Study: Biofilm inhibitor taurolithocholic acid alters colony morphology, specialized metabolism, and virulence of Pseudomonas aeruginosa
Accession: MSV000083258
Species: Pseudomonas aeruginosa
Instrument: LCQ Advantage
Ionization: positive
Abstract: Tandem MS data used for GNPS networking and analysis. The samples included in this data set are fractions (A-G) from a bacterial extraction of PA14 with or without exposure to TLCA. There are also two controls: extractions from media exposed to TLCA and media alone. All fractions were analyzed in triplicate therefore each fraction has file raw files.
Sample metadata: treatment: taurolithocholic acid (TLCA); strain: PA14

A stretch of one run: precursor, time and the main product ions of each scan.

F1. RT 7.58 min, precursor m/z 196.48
mz,Rel. Int. (%)
108.68,3
112.91,7
121.25,4
146.25,3
151.87,2
163.60,100
164.75,2
168.89,9
178.07,12
178.82,9
179.93,4
181.32,64
182.57,3
194.25,4
196.83,7

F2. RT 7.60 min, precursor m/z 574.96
mz,Rel. Int. (%)
225.57,6
244.73,9
302.33,8
313.02,10
330.89,100
400.97,32
428.07,66
429.36,10
469.83,46
470.87,18
488.11,7
540.06,4
557.09,19
558.30,16
575.05,70

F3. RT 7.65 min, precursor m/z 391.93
mz,Rel. Int. (%)
112.52,4
148.88,95
149.85,10
166.60,44
167.55,2
260.15,26
260.75,9
277.70,5
278.65,100
279.60,8

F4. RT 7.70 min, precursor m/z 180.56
mz,Rel. Int. (%)
105.87,13
120.89,6
122.72,59
124.63,9
136.78,2
141.08,9
148.86,19
151.74,6
162.72,100
180.75,38

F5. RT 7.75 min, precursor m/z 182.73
mz,Rel. Int. (%)
126.64,16
154.65,100
164.64,2
182.63,10

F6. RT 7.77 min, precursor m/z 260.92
mz,Rel. Int. (%)
86.11,2
135.91,14
136.82,7
147.02,2
198.80,1
205.39,2
225.09,1
232.75,13
233.71,5
242.70,3
244.51,1
250.34,1
255.30,2
260.93,100

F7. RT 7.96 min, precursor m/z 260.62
mz,Rel. Int. (%)
135.20,3
135.89,40
146.81,14
148.67,6
154.80,14
157.75,3
164.93,5
190.06,2
215.70,4
224.67,6
231.97,14
232.80,44
241.93,2
242.85,2
243.76,2
246.62,1
258.93,12
260.87,100

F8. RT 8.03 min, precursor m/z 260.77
mz,Rel. Int. (%)
69.47,2
106.87,5
112.71,2
135.71,16
146.74,6
154.89,4
162.89,2
204.98,1
214.44,3
215.60,2
224.09,4
231.49,3
232.74,45
233.63,2
241.88,3
242.81,2
243.80,3
246.47,3
251.44,1
259.09,2
260.75,100

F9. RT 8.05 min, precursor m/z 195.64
mz,Rel. Int. (%)
76.30,7
88.72,5
119.66,3
122.70,3
136.64,2
147.02,6
150.84,4
162.68,20
163.58,100
166.94,18
176.77,20
177.59,7
178.61,16
179.38,6
180.04,21
181.33,80
193.78,10
195.84,24

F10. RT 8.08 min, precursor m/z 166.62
mz,Rel. Int. (%)
93.98,11
103.73,4
104.74,13
109.92,7
119.68,12
122.67,27
133.28,7
134.55,39
138.98,7
148.55,76
149.62,12
151.42,5
152.47,100
166.77,28

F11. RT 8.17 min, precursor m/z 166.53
mz,Rel. Int. (%)
94.83,15
105.09,20
106.82,35
119.89,34
120.73,6
122.74,10
134.66,47
138.61,28
148.60,61
151.39,36
152.50,100

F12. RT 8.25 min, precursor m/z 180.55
mz,Rel. Int. (%)
84.63,9
104.53,43
105.66,7
122.80,48
134.79,7
136.34,6
139.07,10
144.46,12
148.09,33
148.80,9
152.90,43
159.89,11
162.65,100
163.72,10
165.74,50
166.46,3
180.63,60

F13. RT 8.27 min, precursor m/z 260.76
mz,Rel. Int. (%)
69.82,2
135.84,20
146.55,1
148.05,1
154.84,2
196.92,1
210.93,1
215.62,2
231.95,1
232.79,19
242.34,3
243.17,1
260.92,100

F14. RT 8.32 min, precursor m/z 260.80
mz,Rel. Int. (%)
85.93,2
135.94,20
146.91,2
154.90,3
198.56,2
215.64,2
228.51,1
232.82,21
241.81,1
242.94,3
243.70,3
246.22,2
260.84,100

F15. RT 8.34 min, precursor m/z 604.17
mz,Rel. Int. (%)
196.64,4
200.61,5
243.84,9
244.72,7
343.00,5
359.95,29
395.59,7
408.02,14
425.81,4
440.83,7
470.86,20
488.93,81
503.68,8
507.15,11
585.87,3
586.97,6
604.01,100

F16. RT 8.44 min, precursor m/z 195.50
mz,Rel. Int. (%)
86.75,10
106.64,6
122.10,5
124.48,6
132.64,9
150.82,11
162.68,96
163.60,100
166.71,17
167.99,6
176.89,36
178.85,5
179.94,15
180.60,82
181.47,18

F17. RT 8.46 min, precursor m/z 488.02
mz,Rel. Int. (%)
146.80,9
216.66,13
226.01,6
243.82,100
244.81,31
340.91,44
341.86,4
346.68,4
424.06,12
443.59,13
453.09,3
456.94,16
469.94,28
470.99,28
488.08,98

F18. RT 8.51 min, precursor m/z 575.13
mz,Rel. Int. (%)
197.92,9
225.77,23
244.74,4
245.44,8
312.94,10
330.85,80
331.87,5
342.06,8
347.46,7
428.08,55
429.02,6
443.93,4
468.67,2
470.00,37
471.06,13
557.10,30
558.10,7
559.60,11
575.13,100

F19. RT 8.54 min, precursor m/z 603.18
mz,Rel. Int. (%)
232.82,2
243.84,14
260.82,1
325.15,2
356.77,3
359.75,3
406.94,46
471.07,3
482.85,1
503.92,3
586.06,2
592.33,3
603.03,100

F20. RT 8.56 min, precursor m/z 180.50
mz,Rel. Int. (%)
120.77,15
122.69,45
134.76,7
135.97,8
136.73,18
148.48,89
149.18,36
151.90,17
152.59,5
162.74,100
163.38,7
165.33,33
178.61,23
180.12,27
180.89,56

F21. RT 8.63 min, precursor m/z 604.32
mz,Rel. Int. (%)
208.64,2
225.81,5
226.95,2
243.86,4
244.86,6
261.72,1
343.57,4
359.76,11
361.07,1
406.29,2
407.21,10
407.96,15
432.08,1
440.69,2
442.72,1
460.89,2
471.02,8
475.09,4
488.98,36
557.10,3
587.14,1
604.01,100

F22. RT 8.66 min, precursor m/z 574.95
mz,Rel. Int. (%)
215.55,5
225.35,7
226.06,4
244.82,11
295.74,5
312.33,9
313.10,8
330.89,100
340.59,4
378.08,8
413.99,5
428.00,64
442.51,12
452.48,10
469.83,58
530.54,28
533.10,11
539.02,6
558.13,6
575.23,91

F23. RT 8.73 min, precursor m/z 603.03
mz,Rel. Int. (%)
243.87,24
260.76,2
359.84,25
406.85,100
503.98,5
565.06,2
585.25,3
586.05,12
603.08,97

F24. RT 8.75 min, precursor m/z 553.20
mz,Rel. Int. (%)
210.77,2
225.53,3
243.81,99
244.90,10
309.59,2
311.05,3
326.17,4
342.79,55
344.18,5
440.94,6
508.23,9
534.71,10
536.03,11
553.09,100

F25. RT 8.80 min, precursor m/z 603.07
mz,Rel. Int. (%)
226.90,4
243.86,26
260.76,11
359.92,9
406.89,64
428.93,6
456.82,9
474.89,2
503.63,6
585.18,5
586.17,13
593.14,1
594.23,4
603.04,100

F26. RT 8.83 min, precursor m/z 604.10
mz,Rel. Int. (%)
226.55,3
232.89,2
243.80,19
244.92,6
359.83,7
360.94,13
406.87,18
407.94,18
440.97,3
461.32,4
477.87,2
489.01,40
504.32,4
586.07,4
587.22,2
604.10,100

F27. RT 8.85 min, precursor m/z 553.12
mz,Rel. Int. (%)
226.79,2
243.05,2
243.84,62
244.45,3
309.61,5
324.55,3
342.88,19
378.79,3
407.32,8
410.26,2
425.97,3
431.43,2
439.80,18
481.20,3
533.37,6
535.88,3
553.05,100

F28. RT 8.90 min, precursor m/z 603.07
mz,Rel. Int. (%)
209.76,3
243.87,30
260.90,3
359.97,9
389.73,3
406.91,87
456.87,4
503.98,6
586.21,5
603.01,100

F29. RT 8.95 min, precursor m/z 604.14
mz,Rel. Int. (%)
244.00,16
245.00,7
261.85,3
361.03,2
388.85,1
389.85,3
406.88,16
407.98,42
441.09,3
456.93,2
457.99,4
460.75,2
475.43,3
488.99,46
503.69,3
505.06,3
507.26,1
533.21,2
571.71,2
586.63,8
587.25,2
604.10,100

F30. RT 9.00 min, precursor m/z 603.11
mz,Rel. Int. (%)
226.89,2
232.81,1
243.90,28
260.80,7
325.78,3
359.82,5
406.21,5
406.94,71
456.79,6
503.93,5
586.14,10
603.05,100

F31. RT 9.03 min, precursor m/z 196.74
mz,Rel. Int. (%)
69.75,4
71.81,2
92.64,2
112.80,1
123.83,2
152.02,1
163.62,12
164.59,3
168.78,23
178.82,5
179.91,3
181.51,5
196.88,100

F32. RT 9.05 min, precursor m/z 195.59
mz,Rel. Int. (%)
88.71,7
106.57,29
128.77,12
131.19,12
132.76,27
139.68,6
161.58,14
162.63,54
163.60,100
164.24,24
166.60,19
176.82,8
178.83,7
180.23,59
181.39,54
182.00,13
187.48,31

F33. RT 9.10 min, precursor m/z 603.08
mz,Rel. Int. (%)
232.74,2
243.83,19
260.69,4
357.73,1
359.91,9
406.92,73
428.91,2
456.82,3
504.06,9
585.05,3
585.88,12
603.04,100

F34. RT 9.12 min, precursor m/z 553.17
mz,Rel. Int. (%)
196.20,2
196.95,3
210.56,5
225.83,2
227.03,2
242.60,2
243.87,64
291.90,6
342.96,28
379.09,1
406.86,10
440.36,2
448.12,1
490.98,2
506.74,3
524.70,5
536.20,8
553.02,100

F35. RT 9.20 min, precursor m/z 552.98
mz,Rel. Int. (%)
226.90,6
243.81,86
310.15,21
342.95,30
352.59,3
362.02,6
373.59,2
406.71,14
440.09,10
483.23,14
508.42,4
535.34,9
536.18,7
553.12,100

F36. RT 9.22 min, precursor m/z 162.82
mz,Rel. Int. (%)
72.70,6
88.05,10
100.11,9
104.54,16
106.64,54
116.73,12
118.62,48
119.85,4
124.22,11
129.50,6
130.83,64
133.96,19
134.72,4
136.39,4
144.78,24
148.62,67
162.74,100

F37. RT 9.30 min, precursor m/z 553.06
mz,Rel. Int. (%)
243.90,100
291.95,3
342.82,57
407.02,5
423.00,5
440.09,12
455.00,4
460.64,5
463.02,3
504.09,18
508.34,11
534.93,3
553.08,82

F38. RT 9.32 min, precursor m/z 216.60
mz,Rel. Int. (%)
126.69,12
143.06,4
143.82,23
146.81,5
154.80,20
156.98,9
170.84,5
171.90,4
174.80,8
178.92,3
179.98,20
198.60,100
199.65,7
201.32,14
216.91,48

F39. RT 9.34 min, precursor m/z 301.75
mz,Rel. Int. (%)
129.75,33
147.02,19
202.58,3
214.94,6
229.28,27
230.85,21
244.11,11
248.00,17
254.55,35
266.98,16
269.72,7
272.89,6
278.68,68
279.33,7
282.30,30
284.77,6
287.75,26
293.37,100
302.00,30

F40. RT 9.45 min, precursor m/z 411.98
mz,Rel. Int. (%)
300.65,84
301.26,21
364.99,33
378.08,68
383.49,24
388.03,40
396.45,100

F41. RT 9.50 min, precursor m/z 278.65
mz,Rel. Int. (%)
83.63,4
89.76,10
112.14,9
148.78,64
166.60,3
198.65,4
203.02,11
204.38,100
208.62,2
222.02,12
222.76,8
261.05,9
264.67,10
266.52,11
269.16,9
270.36,4

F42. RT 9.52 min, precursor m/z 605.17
mz,Rel. Int. (%)
197.90,5
243.69,5
245.07,5
246.03,5
292.60,5
345.12,13
358.94,6
360.97,4
407.04,5
407.90,12
409.01,35
443.79,3
461.94,8
471.85,8
489.19,9
489.85,50
505.78,16
506.95,6
561.45,14
586.94,9
588.19,9
605.04,100

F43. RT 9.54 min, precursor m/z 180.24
mz,Rel. Int. (%)
106.85,14
122.79,28
124.56,30
139.18,29
148.69,31
149.54,56
152.68,6
161.78,15
162.67,100
165.77,14
173.59,82

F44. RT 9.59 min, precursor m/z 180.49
mz,Rel. Int. (%)
82.46,16
104.76,76
109.69,6
120.95,39
122.78,50
124.98,33
134.83,35
138.54,28
147.48,100
148.86,40
149.57,45
152.52,11
162.86,94
165.68,68
178.68,40

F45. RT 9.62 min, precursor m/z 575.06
mz,Rel. Int. (%)
179.30,7
208.57,9
210.73,3
225.68,11
244.71,11
312.90,8
314.06,3
330.82,83
332.10,15
341.35,5
362.24,2
427.88,28
429.09,12
470.11,38
470.80,3
539.17,4
540.17,6
545.13,7
557.42,10
558.09,2
561.17,5
575.05,100

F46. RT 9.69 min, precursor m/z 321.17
mz,Rel. Int. (%)
158.72,16
190.44,11
192.69,11
242.35,17
244.71,8
276.60,6
289.89,12
298.61,100
299.45,15
305.24,41
306.80,16
307.64,11
312.22,37
312.98,69
313.59,8
320.87,53

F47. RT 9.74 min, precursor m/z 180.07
mz,Rel. Int. (%)
86.69,15
105.23,9
106.88,2
120.94,6
122.81,5
146.76,26
149.59,30
153.01,3
161.58,13
162.80,100
165.35,20

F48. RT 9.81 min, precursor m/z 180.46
mz,Rel. Int. (%)
104.81,29
122.73,8
139.83,4
144.97,4
148.52,13
149.42,20
152.60,10
162.67,100
163.52,6
165.49,14
166.41,20

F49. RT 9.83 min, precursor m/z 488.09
mz,Rel. Int. (%)
146.77,26
197.22,2
216.84,10
226.78,4
243.83,72
244.73,27
340.95,31
342.03,12
373.80,15
459.30,18
469.29,5
470.00,4
470.99,4
476.99,7
487.95,100

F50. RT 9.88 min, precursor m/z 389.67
mz,Rel. Int. (%)
166.50,31
167.45,5
182.88,33
196.74,16
210.68,9
246.70,12
255.79,22
258.79,19
282.76,33
299.75,14
309.86,45
312.04,39
324.22,11
329.43,5
332.91,100
333.70,18
347.59,8
358.40,53
368.90,7
374.51,31
380.42,58
381.03,41

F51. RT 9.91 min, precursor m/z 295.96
mz,Rel. Int. (%)
166.63,10
181.55,22
182.65,36
184.87,6
226.72,5
230.14,29
248.69,15
263.30,7
268.29,9
273.59,14
277.08,48
277.92,10
278.68,5
281.49,100
293.29,8
295.91,13

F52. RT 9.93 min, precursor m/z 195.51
mz,Rel. Int. (%)
124.97,4
132.69,29
138.68,16
141.56,13
162.52,77
163.62,53
165.89,6
166.66,17
176.78,28
177.75,13
178.70,6
180.46,35
181.32,100
195.86,23

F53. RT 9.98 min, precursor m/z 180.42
mz,Rel. Int. (%)
83.45,11
104.91,23
105.76,20
122.64,10
148.56,11
149.66,16
152.39,28
161.43,13
162.62,100
164.99,10
168.76,17

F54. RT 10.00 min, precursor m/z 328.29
mz,Rel. Int. (%)
161.89,7
168.74,4
182.83,7
191.91,13
196.77,41
209.44,15
210.63,100
214.81,21
215.64,2
229.31,21
249.14,4
250.75,15
254.64,3
285.04,3
294.24,9
299.76,5
300.55,35
306.35,25
319.54,3
320.66,6
326.29,5

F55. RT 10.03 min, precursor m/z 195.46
mz,Rel. Int. (%)
88.69,38
106.73,12
132.68,68
133.80,5
148.54,16
159.67,13
162.59,100
163.61,75
167.80,6
172.60,9
177.58,8
179.24,4
180.35,98
181.53,33
185.16,8
195.75,10

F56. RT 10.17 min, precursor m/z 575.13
mz,Rel. Int. (%)
197.82,2
216.24,5
217.03,4
225.75,11
227.10,5
323.80,2
330.50,17
331.13,63
331.96,11
406.60,2
428.06,26
453.81,2
469.95,15
470.97,12
477.07,5
538.75,2
539.55,5
545.86,10
557.19,39
558.15,9
559.09,29
575.05,100

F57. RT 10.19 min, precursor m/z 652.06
mz,Rel. Int. (%)
216.84,8
295.85,15
313.92,26
409.04,10
426.95,18
436.02,4
488.14,3
512.83,11
578.74,6
608.04,16
617.01,56
634.23,100
635.04,39

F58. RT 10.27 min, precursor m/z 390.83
mz,Rel. Int. (%)
112.61,3
148.87,100
165.92,4
166.68,38
258.91,2
259.52,2
260.37,14
277.78,6
278.63,68
373.04,4
380.88,3

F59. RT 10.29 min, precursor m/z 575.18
mz,Rel. Int. (%)
216.62,7
217.42,6
225.76,18
234.98,8
244.59,25
323.86,4
326.09,6
330.87,95
332.00,13
427.73,30
429.15,5
441.92,5
460.82,7
470.03,64
471.06,4
480.79,5
512.19,5
529.24,8
530.52,4
557.09,40
557.84,13
575.08,100

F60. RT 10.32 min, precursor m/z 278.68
mz,Rel. Int. (%)
82.44,11
83.94,13
89.59,8
148.74,38
166.67,31
198.76,13
204.63,100
214.17,5
231.73,6
253.94,5
259.89,16
260.94,9
262.84,23
264.06,42
266.76,15
272.00,8
